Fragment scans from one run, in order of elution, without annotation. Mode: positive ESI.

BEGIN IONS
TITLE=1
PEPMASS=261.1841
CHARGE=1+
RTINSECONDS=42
261.184 100
258.182 2
237.908 15
219.175 3
205.122 11
144.961 2
117.997 2
116.052 2
105.011 2
90.977 2
84.960 8
END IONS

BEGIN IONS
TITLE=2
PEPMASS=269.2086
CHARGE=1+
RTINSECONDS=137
269.209 100
192.797 3
164.930 4
109.101 5
97.101 4
95.085 5
90.977 6
85.101 4
83.085 3
80.948 7
END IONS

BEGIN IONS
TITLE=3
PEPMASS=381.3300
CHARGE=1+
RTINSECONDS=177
381.330 100
364.324 3
347.287 2
286.716 2
224.134 2
184.889 11
145.043 21
129.048 18
107.967 2
82.945 10
80.948 35
END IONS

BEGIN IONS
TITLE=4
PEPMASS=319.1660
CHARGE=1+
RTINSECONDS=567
319.166 100
252.876 3
184.889 38
182.895 6
120.122 2
114.074 2
90.977 2
83.937 2
82.945 9
80.948 4
END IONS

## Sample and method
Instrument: Q Exactive
Run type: blank
Data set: ONR MouseStudy
